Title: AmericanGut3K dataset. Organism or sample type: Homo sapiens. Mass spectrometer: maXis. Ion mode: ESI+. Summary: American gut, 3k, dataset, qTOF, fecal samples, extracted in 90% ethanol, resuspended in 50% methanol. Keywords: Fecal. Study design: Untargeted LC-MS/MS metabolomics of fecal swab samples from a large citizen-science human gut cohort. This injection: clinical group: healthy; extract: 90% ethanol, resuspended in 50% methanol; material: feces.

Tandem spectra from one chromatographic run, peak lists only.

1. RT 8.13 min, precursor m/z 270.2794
strong (>30%): 270.2816
medium (5-30%): 196.1927 111.1128 84.0869

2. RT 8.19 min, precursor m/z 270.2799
strong (>30%): 270.2768
medium (5-30%): 83.0836
weak (<5%): 254.2536 230.2536 149.1345 137.0933 123.1151

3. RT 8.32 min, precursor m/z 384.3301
strong (>30%): 384.3307
medium (5-30%): 382.3319
weak (<5%): 356.3389 338.3484 270.3103 243.0631 114.0915

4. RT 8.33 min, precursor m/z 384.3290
strong (>30%): 384.3285
medium (5-30%): 382.3339 365.3258 338.3383 153.1616
weak (<5%): 382.4394 382.3818 372.8927 342.7776 339.3490 292.1991 187.1017 184.0546 128.8883 111.1196 92.0556

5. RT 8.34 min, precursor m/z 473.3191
strong (>30%): 473.3218 471.3262 417.2543 361.1917 305.1291 249.0679
medium (5-30%): 418.2602 406.3369 365.4429 363.2080 362.1975 311.2941 306.1356 299.1193 229.0980 175.1323 173.0406 98.9844
weak (<5%): 417.2090 411.4000 331.2872 328.2745 323.1227 279.2324 267.1665 255.2169 250.0689 234.1389 218.0243 191.0367 174.0390 171.0128 148.1218 128.1498 117.0669 89.0602

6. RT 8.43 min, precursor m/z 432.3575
strong (>30%): 191.1072 98.9842
medium (5-30%): 430.3345 415.3544 267.1879 267.1067 203.1100 189.0916 167.0676 166.0946 164.0873 163.0740 157.0985 151.0733 135.0770 133.0620 125.0973 121.0620 97.0996 85.1056
weak (<5%): 416.9030 389.3467 329.3011 300.0657 281.2836 273.2614 257.2363 253.1190 230.0021 191.1675 182.9980 176.0812 173.1116 167.0476 165.0869 111.1147

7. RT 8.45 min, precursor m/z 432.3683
strong (>30%): 98.9834
medium (5-30%): 430.3794 430.2845 430.2339 415.1341 377.1884 326.3177 322.2669 311.2835 290.2206 285.1883 268.1727 264.8350 262.8300 231.1368 202.0972 195.9929 191.1078 188.1540 179.9989 179.0007 165.0932 164.0845 151.0745 139.0716 121.0648 113.1314 109.1033
weak (<5%): 415.2016 414.3525 397.3286 301.8362 214.9881 189.0908 167.0937 165.0515

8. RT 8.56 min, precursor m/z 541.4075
strong (>30%): 541.4043
medium (5-30%): 539.4883 539.3785 538.8736 538.5327 380.2558 356.3226 331.2358 284.2948 283.2822 283.0018 282.2798 196.0333 138.1419 93.0689 87.0414
weak (<5%): 539.1088 538.3561 521.2714 436.3797 431.2694 419.3765 390.1554 306.2423 300.0745 283.0359 266.2840 248.0577 240.2372 204.1265 203.1259 184.8837 177.1460 157.1166 142.0250 101.0964

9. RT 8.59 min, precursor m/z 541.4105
strong (>30%): 541.4130
medium (5-30%): 539.8891 538.8963 538.5217 538.4520 538.3735 537.5398 534.9765 479.2339 440.3833 415.3416 403.8194 375.1962 372.1072 365.2464 330.0219 326.0303 311.2980 300.3120 285.2990 283.2837 282.2815 266.0664 261.1692 256.2615 207.0290 205.1931 203.1287 186.1186 185.8887 173.1569 151.1104 142.0278 135.1020 115.0787 87.0451

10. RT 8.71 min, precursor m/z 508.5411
strong (>30%): 508.5457
medium (5-30%): 505.3293 339.3311 284.2919 257.2731 256.2632
weak (<5%): 503.8751 501.0640 493.3689 463.4192 446.4114 433.3897 406.3012 381.3073 369.3568 340.3271 326.3394 312.3106 310.2302 291.0727 268.2059 267.2528 243.2076 236.1375 233.1784 227.1773 173.1512 155.0120 147.1050 125.0598 117.0908 115.0736 101.0655 99.1196 99.0839 89.0598

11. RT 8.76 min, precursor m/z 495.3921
strong (>30%): 267.1718 98.9840
medium (5-30%): 495.3888 493.5443 492.8885 457.3433 436.3689 435.3570 327.3369 316.1556 311.2947 236.1628 187.0394 175.1452 156.9978 116.9920
weak (<5%): 493.3358 493.2218 492.2725 474.9449 457.0623 441.4582 436.2731 435.3228 391.1859 378.2438 328.1572 327.1845 295.2323 223.2407 198.1470 162.9097 155.1053 133.1044 83.0851

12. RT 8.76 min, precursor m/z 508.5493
strong (>30%): 508.5471
medium (5-30%): 257.2669 256.2676 133.0873
weak (<5%): 506.4587 506.3464 505.3197 504.2907 491.0041 469.3727 450.2300 430.3186 290.1695 285.0105 284.3077 283.2635 264.1858 256.3046 254.2540 147.1138 145.1169 98.9817

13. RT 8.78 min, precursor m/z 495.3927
strong (>30%): 98.9845
medium (5-30%): 457.3397 436.3630 435.3699 268.1737 267.1737
weak (<5%): 493.5624 493.4035 493.2287 492.5569 444.7292 437.0547 435.2653 398.9210 396.8120 338.3075 327.1179 326.7994 283.1819 271.1288 269.2801 269.1805 268.1255 266.9319 266.8105 237.1752 181.9929 145.0258 119.0824 116.9959 114.0640 113.0033 89.0584 87.0455

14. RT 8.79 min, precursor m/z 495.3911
strong (>30%): 98.9846
medium (5-30%): 457.3421 435.3555 267.1719 116.9916
weak (<5%): 493.5516 493.2091 458.3477 453.3268 436.3707 435.2978 373.1782 350.3421 289.1543 212.1829 171.1329 158.1258 117.0663 97.1013

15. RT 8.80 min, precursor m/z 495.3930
strong (>30%): 98.9839
medium (5-30%): 457.3425 436.3630 435.3596 268.1705 267.1708 116.9937
weak (<5%): 493.2238 492.3744 478.4229 454.3452 453.3101 448.4234 448.3800 438.2224 437.3655 437.2175 409.0775 407.0655 378.1833 370.3098 369.8172 333.0446 317.1615 289.1434 285.1893 269.0391 265.2641 251.0432 240.2255 227.1921 100.9862

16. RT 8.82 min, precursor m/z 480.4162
strong (>30%): 435.3580 98.9828
medium (5-30%): 478.3967 437.3713 436.3640 417.3355 236.2287 195.1074 185.1332 116.9926 100.9889 89.0612 87.0459 80.9722
weak (<5%): 464.3781 462.4451 449.4061 339.2808 303.2407 298.3309 267.1691 224.1992 124.9385

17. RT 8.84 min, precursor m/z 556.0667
strong (>30%): 233.1746 186.1235 175.1330 124.0851 117.0909 81.0325
medium (5-30%): 554.4806 554.4310 554.3413 553.3939 553.3510 510.4207 505.3342 380.3913 371.2419 353.0558 350.2603 313.2002 290.2436 271.2655 252.0553 219.9753 215.1493 204.1580 204.1301 201.8057 177.9631 177.1172 176.7966 176.1313 146.1124 137.0106 115.0774 108.0850 87.0422 77.0587

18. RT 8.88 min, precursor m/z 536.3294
strong (>30%): 282.2775 198.9105
medium (5-30%): 534.3439 533.4683 519.4435 517.4921 499.2699 477.3044 446.1308 440.1078 421.2021 355.0861 333.0883 331.0826 327.1326 309.1068 301.3242 299.3099 299.0517 283.2923 281.3050 281.2785 267.1324 256.2608 242.9799 225.0716 208.0337 207.0358 203.1249 195.1401 187.1163 184.9305 171.0858 111.1215 100.0748 98.9860

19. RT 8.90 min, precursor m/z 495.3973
strong (>30%): 435.3583 267.1719 98.9837
medium (5-30%): 457.3412 437.3747 116.9946
weak (<5%): 493.5447 493.1302 476.4478 444.4157 436.3695 435.3095 423.2007 401.0477 364.2273 355.2362 354.2718 315.1864 311.1671 290.8954 285.1771 270.3143 249.1949 244.2099 219.2096 209.0161 175.1042 162.9090 157.1166 145.0849 128.1497 118.8604 100.9836 87.0448 85.1051 81.0711

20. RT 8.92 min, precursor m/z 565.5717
strong (>30%): 565.5635 310.3113 282.2816 81.0313
medium (5-30%): 564.0341 563.4078 563.3691 563.3275 562.3204 485.3861 400.2715 371.7383 351.6954 332.2117 328.3412 327.3323 314.2068 313.2972 313.2639 311.3049 308.3549 299.3120 299.2935 283.2817 281.3050 267.1739 229.1364 186.1239 185.1154 175.1260 173.1617 165.1277 155.1428 146.0609 117.0904 101.0975

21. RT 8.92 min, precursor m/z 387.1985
strong (>30%): 387.1979
medium (5-30%): 385.3436 385.2821 385.2581 367.3745 341.9969 341.1932 341.1522 299.0556 284.2332 283.1387 259.2572 224.0596 223.0655 209.0235 206.1527 173.1326 147.0749
weak (<5%): 385.2134 339.3396 313.1647

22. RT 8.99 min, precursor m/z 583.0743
strong (>30%): 581.4439 566.5485 563.5052 471.3446 369.2491 309.3188 284.2939 273.1622 271.2094 233.1698 230.2025 227.2359 215.1436 204.1247 195.1481 186.1249 182.9820 175.1337 146.1059 117.0917 111.1154 101.0971 89.0607
medium (5-30%): 580.9301 488.3588 478.9219 313.2362 267.9411 228.8203 165.0724 159.1200 151.0717

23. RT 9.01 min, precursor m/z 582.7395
strong (>30%): 580.9317 580.5070 580.4153 580.2466 579.3541 579.2532 561.4881 411.3580 360.2559 311.2971 280.2713 243.0773 233.1804 228.8176 210.9163 210.1215 159.1198 117.0910 111.1178
medium (5-30%): 563.3700 525.3337 494.3214 465.3739 446.2816 445.2666 351.2198 342.2309 297.2942 247.8339 234.1758 186.1227 185.8781 184.9293 147.1115 89.0575

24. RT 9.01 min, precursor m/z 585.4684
strong (>30%): 585.4662 582.9098 582.4045
medium (5-30%): 583.4104 583.3676 582.7330 582.5568 566.5329 558.0162 487.3070 247.8333 244.1657 233.1785 175.1329 117.0912
weak (<5%): 583.4916 583.0272 582.5999 495.3214 371.7565 351.2247 302.2135 274.9796 273.1739 245.1717 228.8273 188.1039 118.0937 81.0305

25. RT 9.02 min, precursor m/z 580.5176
strong (>30%): 580.5137 282.2752 145.1231 117.0903
medium (5-30%): 577.9361 564.5067 563.2687 561.3881 561.2339 533.3564 504.0993 467.7909 351.2258 312.3013 310.3108 282.1950 281.2963 263.2189 260.1714 200.1197 186.1272 181.1257 175.1337 137.0986 124.0879 101.0956 81.0314 77.0599

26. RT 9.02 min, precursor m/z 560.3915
strong (>30%): 560.3867 310.3074 282.2793 124.0874
medium (5-30%): 557.9109 543.3674 516.4428 477.4176 448.3487 431.2690 427.7592 354.0641 320.6770 299.3089 293.2188 283.2855 282.1648 238.1542 197.0354 190.1510 172.1222 145.0980 133.0881 124.8540 124.1167 122.9736 117.0906 115.0742 101.0990 100.1171 98.9696 93.0678 90.9758 89.0578 87.0449 85.1039

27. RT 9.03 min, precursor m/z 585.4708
strong (>30%): 585.4720
medium (5-30%): 583.4453 583.4130 582.9042 582.4033 273.1964 244.1671 186.1248 175.1332 117.0905 99.0786 81.0308
weak (<5%): 583.8951 583.8505 582.5186 564.5545 515.6272 475.9875 409.2777 390.2507 376.2524 363.9216 302.7113 283.2741 272.1661 215.1510 165.1241 152.0539 146.1117 101.0602 87.0422

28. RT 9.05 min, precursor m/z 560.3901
strong (>30%): 310.3104 282.2786
medium (5-30%): 560.3889 558.5297 557.9547 515.3432 492.2759 341.3447 327.3379 309.3274 281.2968 269.2836 239.1462 189.1512 150.0870 126.0682 125.0785 124.0854
weak (<5%): 558.4310 549.0240 542.5047 502.2976 479.3499 429.1995 397.3402 334.0672 238.1517 209.0349 189.1073 177.1186 148.9998 81.0763

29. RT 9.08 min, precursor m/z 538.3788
strong (>30%): 538.3823 282.2796
medium (5-30%): 536.3970 535.8978 524.4930 508.8604 479.3080 479.2728 463.4055 459.2957 446.4053 401.2266 373.0919 358.2047 342.3445 325.2499 311.3049 307.1648 299.3113 299.0539 284.2934 283.2809 281.2875 271.2016 270.2810 267.1754 225.0414 198.9102 184.9286 157.0305 134.0893 133.0839 117.0889

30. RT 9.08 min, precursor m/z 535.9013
strong (>30%): 282.2800 198.9111
medium (5-30%): 535.9004 533.3904 533.3541 519.4732 499.8474 499.3634 434.9764 401.7491 401.2492 398.7658 373.2135 371.0573 362.2190 356.2971 355.2817 355.0753 333.7708 309.3339 283.2820 283.0315 281.2971 253.1948 199.9173 190.0445 186.9294 180.8993 146.1245 135.1157 134.0834 133.0884 122.1431 101.1034 99.0795 98.9835

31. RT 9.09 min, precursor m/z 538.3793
strong (>30%): 538.3773 299.3055 282.2776 281.2971
medium (5-30%): 536.4941 536.3996 535.9114 535.3043 525.3069 524.4866 508.3580 498.5029 495.2773 419.2253 379.2262 372.1095 371.1135 314.2945 284.7977 284.2973 283.2805 283.2348 281.0452 260.1630 255.2331 252.2680 248.9913 231.2181 223.0727 198.9085 175.1304 156.1042 99.1136 89.0587 88.0475 87.0476

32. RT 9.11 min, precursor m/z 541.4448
strong (>30%): 541.4435 538.8782 538.3754 283.2813
medium (5-30%): 539.9412 539.5355 539.3787 539.3395 538.8436 538.5982 538.5249 525.5201 524.5053 497.3373 401.9437 372.1095 331.2081 311.2968 309.2792 308.2685 300.3076 290.9810 282.2904 276.2346 270.2715 256.2597 246.2002 241.0886 240.8829 189.1675 184.8900 161.0818 134.0863 133.0801 109.1008 87.0452

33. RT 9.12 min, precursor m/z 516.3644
strong (>30%): 516.3618
medium (5-30%): 514.5117 513.5193 513.4109 513.1171 506.5076 479.3487 476.0842 436.3698 435.3553 431.3465 411.2711 341.3323 336.7543 314.2378 268.1894 267.1709 256.2648 254.1397 232.1355 229.1928 216.1394 194.0811 177.1127 165.0863 145.1267 116.9956 111.0775 98.9822 97.1010 89.0574 84.0432
weak (<5%): 514.4363 505.3776 285.2780 176.9619

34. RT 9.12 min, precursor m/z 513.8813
strong (>30%): 511.4009 469.3261 449.4995 364.1823 301.1854 267.1719 258.2679 254.2831 166.0880 98.9842 89.0566 85.1046
medium (5-30%): 511.3625 510.4542 505.3909 497.3270 495.3858 494.3732 435.3641 435.3253 380.3610 370.2571 351.1840 290.8199 216.1653 213.1644 194.1211 190.9036 179.1455 153.0609 133.0888

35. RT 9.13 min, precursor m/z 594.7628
strong (>30%): 310.3111
medium (5-30%): 592.3210 591.4641 566.3657 557.0165 555.0086 535.1289 523.4167 418.9680 355.0703 343.2435 339.3509 331.2285 327.3259 313.2775 311.2948 272.1868 262.1899 259.8452 257.9204 244.1614 240.8408 236.1504 233.1750 215.1396 188.8012 186.1232 184.9164 175.1429 156.0732 140.0535 137.1115 117.0871 99.0813 98.9819 81.0323

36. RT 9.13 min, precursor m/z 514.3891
strong (>30%): 477.3440 194.8756 98.9829 89.0592 84.0435
medium (5-30%): 512.5455 512.3326 511.4013 486.3479 482.4294 471.0697 459.2903 447.0661 435.3767 432.3488 419.2245 371.2297 351.7009 349.1898 349.1220 336.8057 334.1917 303.8059 299.1745 285.8720 273.9939 249.1334 185.0777 178.9664 175.9617 175.0584 142.0284 133.0837 90.0586 83.0877

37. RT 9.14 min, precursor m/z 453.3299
strong (>30%): 453.3351 187.0355 98.9835
medium (5-30%): 451.2103 436.3664 413.7858 410.2987 383.1961 349.2330 289.1527 286.9846 285.1793 267.1676 205.0369 190.9011 185.2002 163.9087 151.0885 116.9944 80.9702

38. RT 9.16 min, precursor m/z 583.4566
strong (>30%): 583.4550
medium (5-30%): 283.2593 99.0815
weak (<5%): 581.4931 580.5394 580.3550 580.0660 567.4342 565.4326 543.3032 537.3365 515.9802 499.2711 490.0610 424.2260 411.2838 355.3281 327.2879 289.1812 282.6867 274.9342 272.1310 247.8264 193.1241 186.1272 185.1102 184.1220 133.0827 109.0778 101.0956 81.0302

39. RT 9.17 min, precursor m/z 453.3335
strong (>30%): 453.3304 187.0360 98.9839
medium (5-30%): 318.9610 188.0370
weak (<5%): 451.3228 451.0951 450.7550 436.3638 435.3551 338.2939 327.8593 285.1800 267.1749 261.1698 254.1127 207.1253 189.0402 187.0061 95.0815

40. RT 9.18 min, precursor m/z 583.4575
strong (>30%): 583.4554
weak (<5%): 581.9105 581.4048 581.3269 581.2487 580.5343 568.8275 565.5123 559.0125 540.2398 496.3433 494.2939 487.8392 484.3597 458.2851 446.1394 441.0932 439.4333 403.2269 327.3141 327.2830 309.3228 273.1508 261.1917 255.2200 244.1657 233.1684 217.1139 209.0898 207.0284 202.0774 192.0882 164.9583 157.1231
